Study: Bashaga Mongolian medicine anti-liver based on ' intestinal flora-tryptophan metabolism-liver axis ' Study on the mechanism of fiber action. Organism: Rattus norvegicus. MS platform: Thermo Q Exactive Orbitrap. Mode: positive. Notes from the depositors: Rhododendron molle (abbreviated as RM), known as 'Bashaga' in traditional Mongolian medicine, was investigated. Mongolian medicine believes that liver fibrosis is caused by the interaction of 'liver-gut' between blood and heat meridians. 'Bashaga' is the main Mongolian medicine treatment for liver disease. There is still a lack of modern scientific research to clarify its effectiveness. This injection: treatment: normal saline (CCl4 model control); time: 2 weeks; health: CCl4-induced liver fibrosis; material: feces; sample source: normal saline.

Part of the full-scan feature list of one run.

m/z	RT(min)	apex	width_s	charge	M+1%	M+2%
285.1085	2.84	5.3e5	9	-	-	-
319.1657	2.84	4.6e5	21	-	-	-
381.1855	2.84	4.0e5	9	-	-	-
328.1870	2.84	3.6e5	40	-	-	-
303.1343	2.84	3.0e5	21	-	-	-
398.1924	2.84	3.0e5	9	-	-	-
285.1813	2.84	2.7e5	9	-	-	-
210.1130	2.88	1.9e6	9	-	-	-
248.1496	2.88	1.7e6	11	-	-	-
134.0968	2.88	1.4e6	11	-	-	-
265.1551	2.88	1.2e6	15	1	19	-
269.1137	2.88	6.6e5	9	-	-	-
172.9568	2.88	6.6e5	28	-	-	-
457.1975	2.88	6.5e5	6	-	-	-
385.1766	2.88	6.5e5	9	-	-	-
307.1766	2.88	6.1e5	9	-	-	-
277.1187	2.88	5.3e5	28	-	-	-
249.1237	2.88	5.0e5	11	-	-	-
376.1399	2.88	4.6e5	11	-	-	-
337.1399	2.88	4.3e5	11	-	-	-
335.1607	2.88	4.2e5	23	-	-	-
297.1813	2.88	3.8e5	44	-	-	-
316.1871	2.88	3.7e5	23	-	-	-
232.1086	2.88	3.4e5	17	-	-	-
261.1238	2.88	3.3e5	21	-	-	-
287.1395	2.88	3.2e5	19	-	-	-
249.1601	2.88	3.2e5	11	-	-	-
280.0819	2.88	2.9e5	13	-	-	-
246.1240	2.88	2.6e5	13	-	-	-
306.1455	2.88	2.6e5	15	-	-	-
321.1814	2.88	2.4e5	11	-	-	-
161.0601	2.88	2.3e5	11	-	-	-
289.1763	2.88	2.3e5	13	-	-	-
351.1554	2.88	2.3e5	19	-	-	-
311.1968	2.88	2.0e5	13	-	-	-
132.0811	2.88	1.8e5	9	-	-	-
161.1077	2.91	1.6e6	11	-	-	-
321.1450	2.91	5.7e5	23	-	-	-
458.2654	2.95	3.3e5	8	-	-	-
365.1744	2.99	1.3e6	6	-	-	-
315.1682	2.99	1.2e6	15	-	-	-
217.0975	2.99	1.2e6	6	-	-	-
164.0708	2.99	1.1e6	13	-	-	-
442.2706	2.99	9.9e5	8	1	34	-
247.1080	2.99	9.4e5	11	-	-	-
285.1237	2.99	8.7e5	11	-	-	-
302.1967	2.99	7.4e5	8	-	-	-
286.1765	2.99	7.3e5	11	-	-	-
347.1638	2.99	7.1e5	6	-	-	-
498.2816	2.99	7.1e5	8	-	-	-
342.2391	2.99	6.9e5	11	-	-	-
346.1764	2.99	6.1e5	8	-	-	-
286.1445	2.99	5.1e5	11	-	-	-
366.2026	2.99	4.8e5	15	-	-	-
305.1500	2.99	4.8e5	11	-	-	-
322.1764	2.99	4.4e5	11	-	-	-
307.1658	2.99	3.7e5	19	-	-	-
336.1920	2.99	3.6e5	34	-	-	-
417.2027	2.99	3.6e5	6	-	-	-
264.1429	2.99	3.4e5	11	-	-	-
334.1767	2.99	3.4e5	21	-	-	-
349.1764	2.99	3.1e5	8	-	-	-
227.1757	2.99	3.0e5	26	-	-	-
368.2183	2.99	2.4e5	19	-	-	-
329.1499	2.99	2.1e5	15	-	-	-
138.0552	3.02	2.0e6	8	-	-	-
307.9855	3.02	1.7e6	8	-	-	-
275.1393	3.02	1.5e6	8	-	-	-
330.2391	3.02	1.3e6	8	-	-	-
577.2339	3.02	1.2e6	9	-	-	-
244.0970	3.02	1.2e6	6	-	-	-
240.1233	3.02	1.1e6	8	-	-	-
239.1392	3.02	1.1e6	11	-	-	-
344.0335	3.02	1.1e6	8	-	-	-
349.0122	3.02	9.3e5	8	-	-	-
110.5222	3.02	9.3e5	11	-	-	-
355.2231	3.02	8.7e5	8	-	-	-
161.0475	3.02	8.3e5	8	-	-	-
359.2290	3.02	8.2e5	8	-	-	-
302.2078	3.02	8.0e5	28	-	-	-
283.2018	3.02	7.9e5	6	-	-	-
342.2026	3.02	7.9e5	11	-	-	-
148.0395	3.02	7.8e5	11	-	-	-
311.1469	3.02	7.5e5	9	-	-	-
373.2449	3.02	7.2e5	8	-	-	-
335.1715	3.02	7.2e5	9	-	-	-
313.1628	3.02	7.1e5	8	-	-	-
332.2183	3.02	7.0e5	17	-	-	-
346.2339	3.02	6.8e5	6	-	-	-
268.1660	3.02	6.7e5	8	-	-	-
288.1710	3.02	6.6e5	11	-	-	-
234.1339	3.02	6.6e5	8	-	-	-
343.0253	3.02	6.6e5	8	-	-	-
427.2825	3.02	6.5e5	53	-	-	-
289.1185	3.02	6.3e5	11	-	-	-
529.2303	3.02	5.7e5	8	-	-	-
155.9911	3.02	5.3e5	64	-	-	-
251.1755	3.02	5.3e5	8	-	-	-
301.0855	3.02	4.9e5	13	-	-	-
302.1504	3.02	4.8e5	8	-	-	-
136.0396	3.02	4.4e5	9	-	-	-
166.9911	3.02	4.2e5	66	-	-	-
211.1696	3.02	4.1e5	8	-	-	-
281.1002	3.02	3.9e5	15	-	-	-
247.1444	3.02	3.6e5	19	-	-	-
345.1449	3.02	3.2e5	11	-	-	-
202.0866	3.02	3.1e5	13	-	-	-
298.1290	3.02	2.3e5	15	-	-	-
352.2227	3.02	1.8e5	15	-	-	-
207.1383	3.06	1.6e6	11	-	-	-
158.0967	3.06	1.4e6	9	-	-	-
429.2965	3.06	1.1e6	21	1	23	-
459.2129	3.06	1.1e6	11	-	-	-
211.1442	3.06	8.8e5	11	-	-	-
161.1327	3.06	7.9e5	15	-	-	-
316.2233	3.06	5.9e5	13	-	-	-
376.2231	3.06	4.2e5	11	-	-	-
110.5193	3.06	3.3e5	36	-	-	-
373.2334	3.06	3.0e5	11	-	-	-
364.1865	3.06	2.9e5	19	-	-	-
323.1968	3.06	2.8e5	28	-	-	-
364.2228	3.06	2.5e5	17	-	-	-
115.0547	3.06	2.4e5	23	-	-	-
108.0233	3.06	2.4e5	21	-	-	-
225.1488	3.09	1.6e6	11	-	-	-
152.9952	3.09	1.5e6	70	-	-	-
382.1314	3.09	1.3e6	6	-	-	-
381.1913	3.09	5.5e5	8	-	-	-
380.2181	3.09	5.1e5	15	-	-	-
289.1551	3.09	4.8e5	13	-	-	-
393.2132	3.09	4.6e5	13	-	-	-
252.1679	3.09	3.7e5	13	-	-	-
178.0502	3.09	3.5e5	23	-	-	-
189.1278	3.09	3.5e5	34	-	-	-
167.9823	3.09	3.1e5	25	-	-	-
148.1335	3.09	2.6e5	21	-	-	-
414.2033	3.09	2.3e5	11	-	-	-
431.2622	3.09	2.2e5	11	-	-	-
243.1230	3.13	1.5e6	11	-	-	-
344.2545	3.13	1.2e6	8	-	-	-
309.1810	3.13	9.8e5	11	-	-	-
222.0763	3.13	8.1e5	13	-	-	-
283.1155	3.13	8.1e5	11	-	-	-
234.1490	3.13	3.5e5	13	-	-	-
337.1761	3.13	2.7e5	21	-	-	-
197.0811	3.16	7.7e5	11	-	-	-
269.1372	3.16	6.2e5	13	-	-	-
313.1186	3.16	6.2e5	8	-	-	-
173.1328	3.16	4.9e5	21	-	-	-
109.1017	3.16	4.1e5	17	-	-	-
125.0602	3.16	3.1e5	43	-	-	-
147.0807	3.16	3.1e5	46	-	-	-
421.3066	3.16	2.0e5	8	-	-	-
177.1277	3.20	2.0e6	8	-	-	-
251.1645	3.20	2.0e6	21	-	-	-
181.1226	3.20	1.6e6	8	-	-	-
144.1749	3.20	1.3e6	8	-	-	-
145.1015	3.20	1.2e6	25	-	-	-
283.7177	3.20	1.1e6	8	-	-	-
131.0858	3.20	1.0e6	32	-	-	-
149.1328	3.20	1.0e6	11	-	-	-
149.0964	3.20	9.3e5	25	-	-	-
245.1387	3.20	7.2e5	8	-	-	-
637.2868	3.20	6.6e5	8	-	-	-
409.2705	3.20	5.1e5	40	-	-	-
254.0483	3.20	4.4e5	13	-	-	-
457.3271	3.20	3.6e5	8	-	-	-
482.2866	3.20	3.6e5	23	-	-	-
107.0861	3.20	3.5e5	13	-	-	-
268.1547	3.20	3.1e5	17	-	-	-
459.1631	3.20	2.4e5	8	-	-	-
263.1281	3.20	2.1e5	13	-	-	-
138.4802	3.20	2.1e5	11	-	-	-
462.2888	3.23	1.5e6	8	-	-	-
385.2207	3.23	8.9e5	21	-	-	-
475.3395	3.23	8.4e5	11	-	-	-
150.0586	3.23	7.7e5	11	-	-	-
378.2390	3.23	7.3e5	8	-	-	-
252.1598	3.23	5.9e5	9	-	-	-
667.2972	3.23	5.5e5	17	-	-	-
405.2252	3.23	5.0e5	11	-	-	-
167.1070	3.23	4.7e5	34	-	-	-
358.2703	3.23	4.1e5	13	-	-	-
153.0913	3.23	3.7e5	62	-	-	-
150.0270	3.23	3.6e5	19	-	-	-
199.0968	3.23	2.8e5	13	-	-	-
411.2858	3.27	1.9e6	32	1	26	-
128.0499	3.27	1.8e6	9	-	-	-
401.1600	3.27	1.6e6	11	-	-	-
484.3024	3.27	1.4e6	11	-	-	-
164.5229	3.27	1.4e6	9	-	-	-
202.1230	3.27	1.2e6	6	-	-	-
110.5223	3.27	1.2e6	40	-	-	-
287.0117	3.27	1.2e6	6	-	-	-
466.2917	3.27	1.1e6	13	-	-	-
147.1171	3.27	9.2e5	23	-	-	-
256.1182	3.27	8.4e5	9	-	-	-
296.1499	3.27	7.0e5	9	-	-	-
324.0897	3.27	6.0e5	9	-	-	-
221.0812	3.27	5.8e5	17	-	-	-
237.0760	3.27	4.5e5	19	-	-	-
459.3443	3.27	4.4e5	13	-	-	-
338.2060	3.27	4.2e5	11	-	-	-
117.0704	3.27	3.9e5	23	-	-	-
241.1074	3.27	3.5e5	21	-	-	-
165.1278	3.27	3.4e5	30	-	-	-
311.1606	3.27	3.0e5	13	-	-	-
429.2471	3.27	2.1e5	11	-	-	-
179.1070	3.30	1.5e6	11	-	-	-
225.1126	3.30	1.2e6	13	-	-	-
286.2380	3.30	9.1e5	9	-	-	-
207.1019	3.30	8.2e5	25	-	-	-
151.1121	3.30	7.0e5	19	-	-	-
265.1437	3.30	6.6e5	27	-	-	-
227.1644	3.30	6.2e5	13	-	-	-
165.0914	3.30	6.2e5	47	-	-	-
363.2172	3.30	6.1e5	28	-	-	-
161.0964	3.30	6.0e5	36	-	-	-
611.3439	3.30	5.7e5	11	-	-	-
175.1121	3.30	5.5e5	40	-	-	-
419.1707	3.30	5.3e5	13	-	-	-
191.0706	3.30	5.3e5	11	-	-	-
137.0964	3.30	4.9e5	36	-	-	-
155.0705	3.30	4.7e5	28	-	-	-
283.1547	3.30	4.6e5	15	-	-	-
271.1543	3.30	4.2e5	38	-	-	-
163.1484	3.30	4.1e5	11	-	-	-
433.3280	3.30	4.0e5	30	-	-	-
260.2224	3.30	3.9e5	9	-	-	-
377.2909	3.30	3.6e5	11	-	-	-
291.1707	3.30	3.5e5	9	-	-	-
223.0970	3.30	3.5e5	19	-	-	-
195.1020	3.30	3.3e5	46	-	-	-
125.0965	3.30	2.4e5	13	-	-	-
235.1080	3.34	1.8e6	8	-	-	-
221.1539	3.34	1.6e6	23	-	-	-
249.1125	3.34	1.4e6	13	-	-	-
249.0762	3.34	1.2e6	6	-	-	-
119.0860	3.34	1.2e6	19	-	-	-
673.2857	3.34	1.1e6	11	1	34	-
275.0554	3.34	1.0e6	8	-	-	-
231.1384	3.34	9.5e5	17	-	-	-
219.1383	3.34	9.1e5	34	-	-	-
209.1539	3.34	9.1e5	13	-	-	-
379.3064	3.34	8.5e5	11	-	-	-
429.1186	3.34	8.0e5	8	-	-	-
315.1959	3.34	4.2e5	38	-	-	-
175.1485	3.34	4.0e5	45	-	-	-
257.1751	3.34	3.6e5	21	-	-	-
401.2879	3.34	3.5e5	8	-	-	-
191.1434	3.34	3.3e5	27	-	-	-
185.1328	3.34	3.0e5	21	-	-	-
450.2967	3.37	2.0e6	9	-	-	-
175.0757	3.37	2.0e6	13	-	-	-
349.2378	3.37	1.9e6	28	1	19	-
341.1024	3.37	1.7e6	15	-	-	-
415.3175	3.37	1.7e6	21	-	-	-
394.2803	3.37	1.3e6	13	-	-	-
205.1591	3.37	1.1e6	9	-	-	-
187.1485	3.37	1.1e6	9	-	-	-
237.1488	3.37	1.1e6	32	-	-	-
303.1707	3.37	9.7e5	11	-	-	-
158.1907	3.37	8.7e5	15	-	-	-
177.1641	3.37	7.1e5	15	-	-	-
255.1594	3.37	6.9e5	23	-	-	-
116.1075	3.37	5.8e5	11	-	-	-
446.2944	3.37	5.7e5	9	-	-	-
330.2641	3.37	5.3e5	19	-	-	-
293.1863	3.37	5.3e5	15	-	-	-
271.0967	3.37	5.1e5	15	-	-	-
374.2443	3.37	4.6e5	11	-	-	-
219.1746	3.37	3.9e5	34	-	-	-
261.1489	3.37	3.8e5	32	-	-	-
123.1172	3.37	3.4e5	42	-	-	-
157.1015	3.37	2.9e5	23	-	-	-
213.1125	3.37	2.4e5	13	-	-	-
241.1802	3.41	1.4e6	9	-	-	-
331.1184	3.41	1.3e6	9	-	-	-
390.2855	3.41	9.7e5	11	-	-	-
361.1648	3.41	8.5e5	11	-	-	-
365.1960	3.41	8.3e5	19	-	-	-
346.2592	3.41	8.0e5	11	-	-	-
235.1332	3.41	7.1e5	42	-	-	-
532.2692	3.41	6.3e5	15	-	-	-
135.0807	3.41	4.3e5	49	-	-	-
625.3601	3.41	3.8e5	9	-	-	-
299.1851	3.41	3.7e5	25	-	-	-
217.1227	3.41	3.4e5	49	-	-	-
123.0809	3.41	3.4e5	42	-	-	-
196.0172	3.44	1.6e6	38	-	-	-
313.2377	3.44	1.2e6	15	-	-	-
496.3045	3.44	1.0e6	11	-	-	-
307.1906	3.44	8.9e5	25	-	-	-
349.2590	3.44	8.8e5	13	-	-	-
253.1438	3.44	7.6e5	36	-	-	-
317.2117	3.44	7.5e5	19	-	-	-
371.1133	3.44	7.0e5	17	-	-	-
435.2864	3.44	5.8e5	17	-	-	-
326.1966	3.44	5.6e5	21	-	-	-
297.1697	3.44	5.1e5	30	-	-	-
344.2800	3.44	4.9e5	15	-	-	-
121.0653	3.44	3.1e5	32	-	-	-
287.1644	3.44	2.1e5	17	-	-	-
367.2102	3.48	1.9e6	19	-	-	-
295.2272	3.48	1.8e6	17	1	21	-
439.3174	3.48	1.7e6	15	1	32	-
430.3169	3.48	1.7e6	8	1	39	-
591.3186	3.48	1.6e6	11	-	-	-
371.1495	3.48	1.6e6	8	-	-	-
379.2961	3.48	1.5e6	13	-	-	-
407.1708	3.48	1.5e6	8	-	-	-
416.3376	3.48	1.5e6	6	-	-	-
151.0757	3.48	1.5e6	11	-	-	-
277.2166	3.48	1.4e6	17	-	-	-
327.2170	3.48	1.1e6	25	-	-	-
331.2484	3.48	1.1e6	13	-	-	-
138.9956	3.48	1.1e6	11	-	-	-
429.1526	3.48	1.0e6	15	-	-	-
383.2050	3.48	9.9e5	13	-	-	-
241.1438	3.48	9.4e5	13	-	-	-
371.2420	3.48	9.0e5	15	-	-	-
295.0970	3.48	8.8e5	10	-	-	-
288.2174	3.48	8.5e5	13	-	-	-
239.1645	3.48	8.2e5	23	-	-	-
327.2319	3.48	8.0e5	13	-	-	-
345.2429	3.48	7.6e5	8	-	-	-
273.1684	3.48	7.5e5	11	-	-	-
273.1854	3.48	7.4e5	21	-	-	-
335.1859	3.48	7.4e5	8	-	-	-
349.2014	3.48	7.1e5	28	-	-	-
289.1802	3.48	6.9e5	23	-	-	-
229.1438	3.48	6.1e5	40	-	-	-
149.0601	3.48	5.8e5	15	-	-	-
399.2724	3.48	5.1e5	17	-	-	-
221.1176	3.48	5.0e5	30	-	-	-
295.1536	3.48	4.7e5	32	-	-	-
245.1541	3.48	4.6e5	23	-	-	-
352.2486	3.48	4.5e5	11	-	-	-
277.1438	3.48	4.1e5	30	-	-	-
482.3238	3.48	4.0e5	8	-	-	-
415.2675	3.48	4.0e5	21	-	-	-
271.1698	3.48	3.4e5	11	-	-	-
347.1131	3.48	3.3e5	21	-	-	-
345.2278	3.48	3.2e5	17	-	-	-
337.1636	3.48	3.2e5	23	-	-	-
381.1898	3.48	3.2e5	15	-	-	-
343.2118	3.48	3.0e5	15	-	-	-
406.2343	3.51	2.0e6	13	-	-	-
235.0969	3.51	1.2e6	8	-	-	-
251.1282	3.51	8.2e5	15	-	-	-
448.2806	3.51	7.9e5	11	-	-	-
432.2965	3.51	6.2e5	8	-	-	-
177.0914	3.51	5.1e5	13	-	-	-
189.0913	3.51	4.4e5	32	-	-	-
247.1334	3.51	3.9e5	36	-	-	-
409.2209	3.51	3.9e5	21	-	-	-
155.1069	3.51	2.7e5	68	-	-	-
275.2010	3.55	1.7e6	13	1	20	-
429.0954	3.55	1.6e6	6	-	-	-
398.3104	3.55	1.3e6	13	-	-	-
319.2272	3.55	1.0e6	15	-	-	-
405.1910	3.55	1.0e6	6	-	-	-
351.2171	3.55	8.9e5	36	-	-	-
329.2326	3.55	8.1e5	13	-	-	-
453.2976	3.55	7.4e5	13	-	-	-
443.2184	3.55	7.2e5	8	-	-	-
325.2013	3.55	6.6e5	30	-	-	-
281.1751	3.55	6.4e5	34	-	-	-
207.0655	3.55	5.9e5	36	-	-	-
233.0811	3.55	5.9e5	15	-	-	-
375.2169	3.55	4.9e5	21	-	-	-
427.2316	3.55	4.8e5	19	-	-	-
223.1332	3.55	4.8e5	34	-	-	-
125.0965	3.55	4.7e5	8	-	-	-
331.1908	3.55	4.7e5	34	-	-	-
433.2204	3.55	4.4e5	25	-	-	-
425.3041	3.55	4.3e5	23	-	-	-
343.1182	3.55	4.2e5	17	-	-	-
315.2322	3.55	4.1e5	32	-	-	-
111.5222	3.55	4.1e5	38	-	-	-
425.2154	3.55	4.0e5	17	-	-	-
395.2422	3.55	3.9e5	32	-	-	-
403.1395	3.55	3.9e5	21	-	-	-
407.2056	3.55	3.8e5	21	-	-	-
273.2216	3.55	3.8e5	25	-	-	-
153.0549	3.55	3.7e5	32	-	-	-
249.1851	3.55	3.6e5	30	-	-	-
393.2269	3.55	3.6e5	30	-	-	-
416.3212	3.55	3.6e5	30	-	-	-
477.3215	3.55	3.5e5	28	-	-	-
131.0494	3.55	3.3e5	13	-	-	-
299.2011	3.55	3.2e5	15	-	-	-
308.1961	3.55	3.0e5	8	-	-	-
287.2009	3.55	3.0e5	49	-	-	-
303.1957	3.55	3.0e5	17	-	-	-
203.1069	3.55	2.9e5	23	-	-	-
439.2846	3.55	2.8e5	28	-	-	-
451.2816	3.55	2.7e5	17	-	-	-
357.2641	3.55	2.6e5	19	-	-	-
107.0497	3.55	2.4e5	11	-	-	-
